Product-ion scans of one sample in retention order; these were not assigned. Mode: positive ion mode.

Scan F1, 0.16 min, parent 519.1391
strong (>30%): 167.0558 299.0611
medium (5-30%): 91.0576 149.0452 239.0941 281.0494 344.9764 359.0252 415.0358
weak (<5%): 105.9024 161.8531 225.0433 283.0297

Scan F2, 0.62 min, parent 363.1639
strong (>30%): 363.1638
medium (5-30%): 149.0239
weak (<5%): 334.8284

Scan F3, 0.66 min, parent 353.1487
strong (>30%): 191.0592 219.0542
medium (5-30%): 133.0174 189.0435 209.0698 237.0646 307.1406
weak (<5%): 140.0687 151.0280 173.0488 219.0326 307.1075

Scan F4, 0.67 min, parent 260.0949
strong (>30%): 219.0543 260.0924
medium (5-30%): 133.0169 189.0434 191.0592 209.0698 237.0641
weak (<5%): 115.0069 118.0863 131.0016 131.0895 139.8662 151.0273 242.1747 243.7356

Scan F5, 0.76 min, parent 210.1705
strong (>30%): 187.0269 192.1021
medium (5-30%): 87.0443 151.0391 151.0867 161.0495 169.0172 176.9813 186.9648 192.0647 193.1329 205.0384

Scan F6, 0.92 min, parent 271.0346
strong (>30%): 126.0551 271.0342
medium (5-30%): 185.0409 253.1182
weak (<5%): 101.8770 189.0172

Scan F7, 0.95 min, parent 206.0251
strong (>30%): 206.0248
medium (5-30%): 147.0801 191.0010
weak (<5%): 94.0037

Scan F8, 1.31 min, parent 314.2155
strong (>30%): 87.0442 219.1232
medium (5-30%): 131.0704 193.0498 237.1337
weak (<5%): 251.9969 264.1050

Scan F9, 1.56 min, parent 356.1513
strong (>30%): 140.0681 221.1154 271.0981 356.1502
medium (5-30%): 93.9266 118.1461 138.0653 157.0170 158.0244 161.0965 177.0900 194.1277 249.1846 262.1294 286.2847

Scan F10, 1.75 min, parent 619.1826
strong (>30%): 355.0982 487.1407 619.1830
medium (5-30%): 227.0246

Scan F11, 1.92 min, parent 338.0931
strong (>30%): 108.0420 338.0905
medium (5-30%): 109.0499 164.0932 253.0405

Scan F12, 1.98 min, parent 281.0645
strong (>30%): 87.0442 281.0640
medium (5-30%): 84.9598 136.0753 223.0945

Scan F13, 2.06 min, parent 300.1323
strong (>30%): 255.1127 300.1321
medium (5-30%): 282.1240 283.1071
weak (<5%): 86.0961 155.0807 157.0753 175.0860 209.1066 254.1270

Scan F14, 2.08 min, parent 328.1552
strong (>30%): 192.0995 264.1569 328.1553
weak (<5%): 313.1322

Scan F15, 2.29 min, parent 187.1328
strong (>30%): 113.0598 125.0962 143.1067
medium (5-30%): 81.0700 83.0856 85.0650 88.0217 95.0491 95.0857 97.1013 107.0858 109.1011 123.0805 123.9451 128.9509 151.1118 163.9405 169.1225 181.9507
weak (<5%): 90.9477 105.9347 112.0757

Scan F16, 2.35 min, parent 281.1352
strong (>30%): 217.0750 281.1350
medium (5-30%): 139.0364 165.0881 199.0639 235.0853 240.0922 263.0808
weak (<5%): 75.1000 84.8968 98.0608 109.0637 109.1011 216.9503 223.9608 239.0898 263.1265

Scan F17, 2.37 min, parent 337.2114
strong (>30%): 337.2118
medium (5-30%): 181.0760 203.1544 295.1547
weak (<5%): 160.0996 169.0759 277.1453

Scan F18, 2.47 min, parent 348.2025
strong (>30%): 348.2043
medium (5-30%): 164.0936 185.1148 186.1185 209.1175
weak (<5%): 121.1013 144.1188 251.1285 254.8762 295.1909

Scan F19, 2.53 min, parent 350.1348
strong (>30%): 229.0973
medium (5-30%): 272.1027 350.1348
weak (<5%): 201.1022

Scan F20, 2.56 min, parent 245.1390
strong (>30%): 81.0701 95.0493 97.1013 105.0701 109.0645 113.0597 120.0809 121.0650 125.0961 139.1118 157.1225 189.1122 213.1124 227.1282
medium (5-30%): 93.0701 97.0648 107.0859 139.0756 151.0754 167.0075 197.1172 217.1335

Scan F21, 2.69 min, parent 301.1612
strong (>30%): 185.1150 301.1622
medium (5-30%): 239.1186 259.0829
weak (<5%): 203.1797 283.1066

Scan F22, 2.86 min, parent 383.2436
strong (>30%): 383.2409
medium (5-30%): 248.1181 249.1215
weak (<5%): 123.0408 124.8888 126.0919 185.0717 249.8967 267.1210 321.2030

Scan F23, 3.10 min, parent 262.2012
strong (>30%): 115.0754 139.1116 185.1172 217.1440 244.0605
medium (5-30%): 90.9768 97.0649 167.1068 175.0278 177.1390 198.0563 199.1328 226.0502
weak (<5%): 113.0599 121.1015 193.0386 217.0996 244.0975

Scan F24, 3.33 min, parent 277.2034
strong (>30%): 171.0805 195.1169
medium (5-30%): 81.0700 99.0807 115.0755 157.1226 159.0806 213.1277 235.1695 241.1222
weak (<5%): 123.0803 143.1181 180.0928

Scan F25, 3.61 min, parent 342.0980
strong (>30%): 185.0709 213.0662 296.1031 298.1069
medium (5-30%): 157.0975 225.1599 243.0757 266.0826 280.0968 282.0757 297.0990 324.0962
weak (<5%): 197.1303 212.0814 215.0826 296.1350

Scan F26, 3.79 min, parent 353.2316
strong (>30%): 353.2306
medium (5-30%): 139.0754 230.1399 239.1255
weak (<5%): 95.0859 99.0439 105.0698 111.0805 121.1008 123.0802 124.0873 169.0760 208.1718 209.1167 211.1479 279.2103 307.2022 335.2199

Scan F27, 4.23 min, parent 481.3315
strong (>30%): 481.3359
medium (5-30%): 169.0753 283.1511
weak (<5%): 247.0617 253.1411 302.9990

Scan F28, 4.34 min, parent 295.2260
strong (>30%): 99.0441 277.2157 295.2246
medium (5-30%): 79.0544 81.0701 87.0443 93.0698 95.0857 105.0700 107.0857 109.1015 119.0857 121.1012 123.0804 125.0961 133.1013 135.1169 149.1329 163.1124 209.1177 259.2053 277.1793

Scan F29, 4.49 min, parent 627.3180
strong (>30%): 295.0847 307.1576 313.0959 351.1483 369.1589
medium (5-30%): 123.0418 239.0218 257.0326 291.1263 309.1382 321.1367 325.1684 339.1519 565.3209
weak (<5%): 89.0598 160.8259 277.0737 333.1379 369.2023 578.3509 627.3242

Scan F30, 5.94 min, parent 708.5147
strong (>30%): 439.2036 495.2661 551.3289 607.3917 663.4548
medium (5-30%): 327.0772 383.1409 567.4991

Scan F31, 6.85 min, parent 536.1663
strong (>30%): 299.0613
medium (5-30%): 91.0574 149.0450 167.0556 225.0430 239.0950 281.0504 283.0302 344.9768 359.0287 415.0370 503.1076
weak (<5%): 221.0847 223.0639

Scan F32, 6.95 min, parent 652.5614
strong (>30%): 263.1641 291.1588 309.1691
medium (5-30%): 89.0598 133.0860 137.0962 165.0912 189.0912 193.0861 207.1018 225.1122 235.0966 245.1537 253.1070 273.1484 365.2327
weak (<5%): 85.1014 123.0805 161.0963 179.1068 249.1483 447.3476

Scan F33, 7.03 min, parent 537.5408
strong (>30%): 282.2789
medium (5-30%): 254.2479 281.2949 299.3053 310.3100 537.5399

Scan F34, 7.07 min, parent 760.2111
strong (>30%): 91.0575 167.0556 225.0431 285.0089 299.0612 301.0588 355.0701 359.0285
medium (5-30%): 149.0453 223.0638 239.0951 240.0950 268.9778 281.0500 300.0622 344.9736 360.0297 361.0260 371.1014 373.0800 417.0352 429.0909

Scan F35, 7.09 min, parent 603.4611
strong (>30%): 418.2506 474.3132 530.3759 586.4384
medium (5-30%): 203.0701 204.0739 306.1255 362.1889
weak (<5%): 95.0858 221.0814

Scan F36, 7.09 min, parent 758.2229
strong (>30%): 91.0575 167.0556 299.0612 359.0288
medium (5-30%): 149.0450 221.0841 225.0431 239.0952 281.0504 285.0092 344.9768 355.0702 415.0368 429.0890 503.1082
weak (<5%): 114.0735 227.0219 283.0298 341.0183 342.9964 373.0817 447.3455

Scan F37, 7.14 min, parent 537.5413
strong (>30%): 281.2948 282.2788
medium (5-30%): 299.3051
weak (<5%): 81.0700 95.0856 109.1011 254.2480 310.3081

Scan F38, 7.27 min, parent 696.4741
strong (>30%): 399.1360 455.1984 511.2610 567.3240 623.3870
medium (5-30%): 343.0728
weak (<5%): 89.0599 311.2916

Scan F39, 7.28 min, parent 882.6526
strong (>30%): 204.1749 302.1512
medium (5-30%): 222.1856 882.6597

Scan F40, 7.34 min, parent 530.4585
strong (>30%): 530.4567
medium (5-30%): 147.0440 165.0547 278.1746
weak (<5%): 148.0473 166.0580 190.1232 203.1066 204.1112 221.1179 222.1210 232.1703 234.1844 259.1689 260.1684 269.2470

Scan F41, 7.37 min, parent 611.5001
strong (>30%): 611.5004
medium (5-30%): 183.0992 283.2625 284.2664
weak (<5%): 95.0855 139.0730 185.1146 255.2311 256.2354 311.2905 312.2980 338.2430 566.5660

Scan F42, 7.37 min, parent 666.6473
strong (>30%): 311.2939
medium (5-30%): 89.0598 151.0967 666.6406
weak (<5%): 81.0702 83.0857 85.1015 95.0855 97.1009 133.0859 307.2629 343.2401

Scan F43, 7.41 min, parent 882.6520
strong (>30%): 204.1748 302.1512
medium (5-30%): 222.1854 882.6603

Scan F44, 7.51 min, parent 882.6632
strong (>30%): 302.1511
medium (5-30%): 204.1749 222.1852 882.6619
weak (<5%): 178.1589

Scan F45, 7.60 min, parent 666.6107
strong (>30%): 311.2938
medium (5-30%): 519.4777
weak (<5%): 97.1006 277.1794 547.4691

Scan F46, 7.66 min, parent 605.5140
strong (>30%): 517.4619 605.5101
medium (5-30%): 87.0442 149.0961 177.1271 178.1308 207.1017 263.1642 264.1682 265.1793 321.2395
weak (<5%): 85.1012 109.1011 111.1169 163.0756 163.1113 191.1064 205.1589 208.1050 247.1688 256.2349 426.3835

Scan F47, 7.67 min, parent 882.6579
strong (>30%): 204.1748 302.1511
medium (5-30%): 222.1855 882.6586
weak (<5%): 178.1591

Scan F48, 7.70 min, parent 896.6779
strong (>30%): 302.1511
medium (5-30%): 204.1748 222.1855 896.6750
weak (<5%): 178.1590

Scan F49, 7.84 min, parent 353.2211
strong (>30%): 230.1402
medium (5-30%): 124.0872 148.0870
weak (<5%): 83.0604

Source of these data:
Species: Amycolatopsis
Instrument: Q-Exactive
Study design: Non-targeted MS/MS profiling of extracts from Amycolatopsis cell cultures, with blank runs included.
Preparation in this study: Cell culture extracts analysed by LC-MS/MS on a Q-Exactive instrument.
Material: cell culture extract
Method: Q-Exactive LC-MS/MS
Title: Amycolatopsis Extracts
